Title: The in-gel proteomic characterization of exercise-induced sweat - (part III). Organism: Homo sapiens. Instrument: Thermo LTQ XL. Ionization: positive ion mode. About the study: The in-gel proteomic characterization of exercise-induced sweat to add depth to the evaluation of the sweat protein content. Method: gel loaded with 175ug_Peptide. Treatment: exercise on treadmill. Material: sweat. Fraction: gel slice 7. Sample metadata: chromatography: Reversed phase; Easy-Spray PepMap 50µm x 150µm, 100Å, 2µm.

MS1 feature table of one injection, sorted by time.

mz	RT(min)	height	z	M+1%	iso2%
560.872	8.03	2.0e4	1	9	-
424.897	8.19	2.9e4	1	6	-
430.914	8.33	2.6e4	1	6	-
440.870	11.77	1.6e4	1	7	8
424.897	11.92	6.5e4	-	-	-
439.867	11.92	1.2e4	-	-	-
702.863	12.07	1.6e4	-	-	-
428.918	12.22	2.6e4	-	-	-
560.871	12.36	1.4e5	1	8	-
832.821	12.36	5.5e4	-	-	-
690.829	12.36	3.8e4	1	13	-
572.865	12.36	2.2e4	-	-	-
911.783	12.36	1.2e4	-	-	-
962.779	12.51	3.6e4	-	-	-
618.830	12.51	2.5e4	-	-	-
645.849	12.51	2.2e4	-	-	-
1104.772	12.51	1.7e4	-	-	-
1228.712	12.51	1.3e4	-	-	-
577.898	12.51	1.3e4	-	-	-
1098.754	12.59	3.0e4	-	-	-
968.797	12.59	2.5e4	-	-	-
708.840	12.59	2.4e4	-	-	-
781.824	12.59	1.8e4	-	-	-
748.788	12.59	1.6e4	-	-	-
754.805	12.59	1.6e4	-	-	-
394.904	12.59	1.3e4	-	-	-
1234.729	12.74	2.1e4	-	-	-
712.820	12.74	2.0e4	-	-	-
848.794	12.74	1.9e4	-	-	-
978.752	12.74	1.8e4	-	-	-
566.888	12.74	1.4e4	-	-	-
430.914	12.74	2.0e5	-	-	-
696.846	12.74	9.0e4	-	-	-
612.813	12.74	2.0e4	-	-	-
509.874	12.74	2.0e4	-	-	-
844.815	12.74	1.2e4	-	-	-
826.804	12.78	4.8e4	1	17	-
576.844	12.78	3.8e4	-	-	-
842.777	12.78	1.7e4	-	-	-
482.855	12.78	1.5e4	-	-	-
